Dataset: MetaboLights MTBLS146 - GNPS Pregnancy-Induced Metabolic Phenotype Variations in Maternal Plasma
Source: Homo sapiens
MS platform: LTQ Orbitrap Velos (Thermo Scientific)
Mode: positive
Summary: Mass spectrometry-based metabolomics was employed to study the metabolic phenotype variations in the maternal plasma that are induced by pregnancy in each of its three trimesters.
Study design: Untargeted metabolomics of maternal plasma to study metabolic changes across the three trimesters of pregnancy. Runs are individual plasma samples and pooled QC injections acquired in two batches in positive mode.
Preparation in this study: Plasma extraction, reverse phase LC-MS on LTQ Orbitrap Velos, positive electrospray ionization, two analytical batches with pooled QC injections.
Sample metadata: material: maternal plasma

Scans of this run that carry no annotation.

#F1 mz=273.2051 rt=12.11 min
111.1171(39);
129.0913(75);
143.1060(746);
161.1168(999);
228.1643(20);
230.1920(21);
241.2741(135)

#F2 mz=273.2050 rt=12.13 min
111.1273(32);
129.0979(55);
143.0948(779);
161.0938(999);
227.2121(26);
228.1935(34);
230.1228(25);
241.1664(194)

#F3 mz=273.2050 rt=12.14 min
111.0137(32);
129.0999(48);
143.0631(682);
161.0871(999);
215.2528(26);
229.2291(37);
230.2056(23);
241.1959(147)

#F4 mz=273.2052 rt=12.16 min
129.0842(63);
143.1055(740);
161.0619(999);
227.1911(22);
228.2223(30);
229.1603(21);
241.2003(184);
243.0464(20)

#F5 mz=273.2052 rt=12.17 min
111.0550(38);
129.0664(81);
143.0704(766);
161.0604(999);
215.2410(31);
227.1934(24);
228.1560(34);
229.1398(38);
230.0798(37);
240.2507(20);
241.1670(147);
255.2064(31)

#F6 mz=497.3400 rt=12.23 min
185.0884(109);
478.5022(999);
479.3865(417)

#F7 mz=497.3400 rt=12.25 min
185.1077(58);
478.6765(999);
479.3946(258)

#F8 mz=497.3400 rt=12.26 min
185.1781(49);
478.6739(999);
479.5203(574)

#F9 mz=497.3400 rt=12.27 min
185.1792(76);
258.2087(25);
479.4888(999);
480.2068(38)

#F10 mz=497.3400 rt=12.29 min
185.1524(53);
478.6694(999)

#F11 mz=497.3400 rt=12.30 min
184.1347(999);
185.1128(95);
479.4412(972)

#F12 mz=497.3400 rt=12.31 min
184.1050(529);
185.0937(69);
478.4390(999);
479.3756(743);
480.0560(30)

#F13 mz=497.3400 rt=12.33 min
184.1415(896);
185.1127(75);
479.3855(999);
480.0518(38)

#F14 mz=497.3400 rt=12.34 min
184.0745(505);
185.0659(53);
478.4370(999);
479.3805(635);
480.0757(25)

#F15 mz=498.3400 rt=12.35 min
184.0660(416);
185.0708(149);
186.0599(65);
478.5037(40);
479.4105(999);
480.3623(771);
480.9753(38)

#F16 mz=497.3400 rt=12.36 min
184.0566(543);
185.0547(71);
478.3866(999);
479.3471(801);
480.0346(27)

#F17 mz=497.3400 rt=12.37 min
184.0845(999);
185.0490(78);
479.3600(951);
479.9696(46)

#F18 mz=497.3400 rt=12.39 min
184.0845(999);
185.0720(80);
479.3649(959)

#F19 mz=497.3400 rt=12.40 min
184.0864(954);
185.0790(94);
479.3623(999);
480.0256(33)

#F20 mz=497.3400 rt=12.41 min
184.1029(999);
185.0760(72);
479.4001(880);
480.1448(27)

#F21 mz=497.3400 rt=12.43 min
184.0952(275);
185.0614(25);
478.5750(999);
479.3550(278)

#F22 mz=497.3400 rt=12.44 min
184.1113(999);
185.0649(71);
479.3279(817);
480.0155(40)

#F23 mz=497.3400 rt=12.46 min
184.1026(251);
185.0995(21);
478.6515(999);
479.4242(248)

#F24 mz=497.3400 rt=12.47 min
184.1102(999);
185.0862(92);
479.3597(917)

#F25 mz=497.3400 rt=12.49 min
185.0662(29);
478.6583(999);
479.3813(255)

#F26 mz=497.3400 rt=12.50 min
184.0681(248);
185.0556(22);
478.5628(999);
479.3304(250)

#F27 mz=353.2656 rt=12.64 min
121.1268(57);
123.0281(71);
181.0833(81);
237.1573(57);
240.2184(115);
241.0780(61);
251.0771(65);
265.2738(55);
279.2816(171);
281.2398(95);
281.9749(60);
291.1524(157);
292.2535(175);
293.0010(490);
294.2226(133);
296.3350(112);
297.2814(292);
298.2935(65);
306.3218(83);
307.2147(419);
308.2969(321);
309.2561(463);
310.3614(390);
311.1526(301);
317.3932(144);
320.3930(259);
321.3715(594);
322.2737(100);
323.0944(711);
324.3481(133);
325.0381(433);
334.3883(63);
335.3091(999);
337.2395(69);
341.0861(91);
350.2993(63)

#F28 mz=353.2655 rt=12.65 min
123.0214(92);
135.1549(68);
174.2107(87);
184.1406(77);
185.1506(80);
195.1088(58);
209.1871(72);
218.1948(80);
226.2664(62);
228.1251(112);
234.7549(62);
261.2343(57);
267.1151(84);
267.8783(71);
269.2747(58);
275.2233(80);
277.2780(59);
278.0888(109);
279.3146(199);
293.1364(764);
294.2002(74);
295.3176(133);
296.3676(115);
297.3022(79);
307.3386(264);
308.2487(284);
309.3019(326);
310.3727(214);
311.2874(281);
323.0070(960);
324.9967(999);
333.4040(156);
335.4015(638);
338.4099(126);
340.1302(75);
351.2819(105)

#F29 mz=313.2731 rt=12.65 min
103.1398(58);
117.1275(36);
123.1491(257);
135.1697(25);
137.1529(172);
139.1444(33);
149.1654(21);
151.1614(77);
159.1578(22);
165.1845(72);
173.1661(26);
187.2045(34);
201.1788(23);
221.2643(87);
239.2666(393);
257.2978(999);
281.3418(109)

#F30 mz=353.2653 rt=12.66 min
108.1069(78);
148.0170(70);
156.0517(268);
181.0266(113);
202.2598(73);
219.9974(130);
227.1803(108);
230.1880(160);
241.1920(74);
245.0995(82);
252.0999(83);
256.1379(100);
259.1951(84);
263.1109(69);
267.2322(60);
273.8597(143);
275.2890(66);
278.2523(75);
280.3223(210);
281.2913(210);
283.2271(327);
293.2489(593);
297.2514(186);
309.2155(370);
310.3449(164);
311.2555(423);
317.3433(210);
318.2242(108);
320.3950(641);
323.1571(999);
325.1724(397);
325.8551(377);
333.2896(240);
334.7321(563);
336.3834(703);
337.3810(232)

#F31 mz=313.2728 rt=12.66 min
123.1598(680);
125.1593(192);
137.1820(326);
139.1356(76);
145.1117(47);
149.1387(37);
153.1563(31);
159.1898(55);
163.1794(37);
165.1906(166);
173.1732(65);
177.1613(24);
181.2320(20);
187.2200(77);
201.2563(62);
215.2549(35);
221.2643(201);
239.3030(999);
263.2748(41);
267.3346(28);
268.2964(30);
269.2364(30);
281.3330(253);
285.1244(39);
295.3224(35)

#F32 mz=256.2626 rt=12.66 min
74.0606(51);
79.1007(27);
83.1082(65);
85.1127(52);
88.0961(999);
93.1007(46);
97.1231(80);
100.0878(70);
102.1265(865);
111.1527(35);
114.1411(32);
116.1318(426);
135.1327(40);
139.1359(28);
144.1489(161);
158.1125(112);
172.1836(155);
186.1922(146);
200.1960(136);
214.2021(84);
219.2718(31);
225.1169(23);
226.1565(47);
228.2416(38);
238.2960(31);
239.2869(23);
241.1544(31)

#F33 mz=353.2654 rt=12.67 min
105.1133(104);
137.1576(90);
166.1525(91);
170.9572(210);
175.1224(182);
185.1977(130);
188.1669(103);
211.0497(98);
218.1084(121);
219.2449(95);
230.2130(71);
231.2585(80);
241.1373(71);
263.0999(112);
269.0638(77);
276.3134(117);
277.1994(113);
282.2826(347);
293.1111(497);
295.2591(272);
299.3205(98);
307.1713(229);
308.2892(319);
309.1489(568);
310.2982(106);
311.1002(207);
322.3139(135);
322.9690(757);
324.0961(217);
325.3527(155);
326.1571(101);
334.3507(192);
335.3543(999);
337.3379(102);
338.9511(83);
341.1850(107)

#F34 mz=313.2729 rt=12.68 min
95.1099(401);
103.1065(41);
109.1432(359);
123.1205(295);
125.1325(77);
135.1086(21);
137.1597(148);
139.1361(26);
149.1759(21);
151.1448(87);
165.1803(80);
173.1512(24);
179.2202(24);
187.1233(38);
201.1853(30);
215.1353(22);
221.2550(96);
239.2429(407);
257.2903(999);
281.2436(122)

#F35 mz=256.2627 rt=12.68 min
81.0567(34);
85.1035(72);
88.1051(999);
95.0705(58);
97.1225(90);
100.0941(100);
102.1261(952);
114.1517(44);
116.0945(377);
121.1425(48);
125.1470(25);
128.0616(21);
130.1630(186);
135.1379(53);
149.1858(39);
158.1517(163);
172.1510(153);
186.1784(158);
200.1933(111);
213.2439(31);
214.2291(92);
225.1063(25);
226.1492(63);
227.0867(28);
228.1658(27);
238.1872(40);
241.0910(30)

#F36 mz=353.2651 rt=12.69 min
122.1091(56);
123.0692(170);
129.0071(57);
183.9902(53);
203.1692(83);
211.0088(61);
216.9846(98);
221.2718(56);
226.2324(126);
228.2721(121);
243.1593(263);
265.0497(57);
279.2521(270);
280.2482(129);
281.1720(162);
289.2535(76);
290.9016(98);
293.0970(493);
295.2557(244);
296.3186(99);
305.1195(77);
309.2653(488);
310.3669(323);
311.2829(242);
317.2975(341);
319.3510(93);
320.2177(322);
321.2444(457);
322.2997(72);
323.0863(550);
324.2032(250);
325.2450(999);
325.9974(98);
335.3938(479);
336.3969(464);
338.3878(201)

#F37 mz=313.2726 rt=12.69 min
95.1247(950);
101.0986(23);
103.1102(107);
109.1395(876);
117.0696(90);
121.1347(34);
123.1617(658);
125.1659(171);
135.1710(53);
137.1586(369);
139.1304(106);
145.1711(37);
165.1933(204);
173.1953(51);
187.1372(70);
201.2006(57);
215.1592(57);
221.2099(219);
239.2575(999);
263.3279(55);
267.3097(25);
268.2622(21);
269.1932(39);
270.2706(21);
281.3112(277);
285.1436(32);
295.2658(31)

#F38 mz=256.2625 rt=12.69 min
88.1132(972);
95.1230(64);
102.1364(999);
149.1513(32);
200.2201(138);
214.2383(113);
225.2458(43);
226.1769(69);
227.1162(33);
241.2464(50)

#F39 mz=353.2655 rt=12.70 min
188.2012(170);
203.1454(115);
209.0144(97);
213.1546(215);
215.1985(113);
239.2242(98);
240.2834(269);
241.1017(100);
257.2878(106);
262.2546(96);
265.9118(120);
278.3343(461);
279.2097(358);
280.2281(105);
281.2540(112);
286.7108(65);
289.2176(118);
293.1243(600);
294.2643(280);
297.1898(439);
297.8295(137);
300.0960(81);
306.2822(192);
307.2866(332);
308.2396(376);
309.2408(480);
310.2206(176);
311.1757(204);
321.2643(438);
322.2936(90);
323.0666(696);
325.2116(999);
334.3471(149);
335.3462(929);
338.3667(132);
350.1709(220)

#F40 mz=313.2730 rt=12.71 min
93.1050(38);
103.1244(120);
117.1301(73);
123.1536(606);
131.1471(36);
135.1621(47);
137.1554(316);
139.1781(71);
151.1868(188);
159.1797(53);
163.1812(34);
165.1800(176);
173.1313(100);
179.1632(52);
187.1452(59);
201.2037(63);
215.2640(39);
219.2436(62);
221.2673(180);
237.2675(38);
239.2632(999);
263.3056(78);
269.2579(50);
270.3140(29);
281.3421(337)
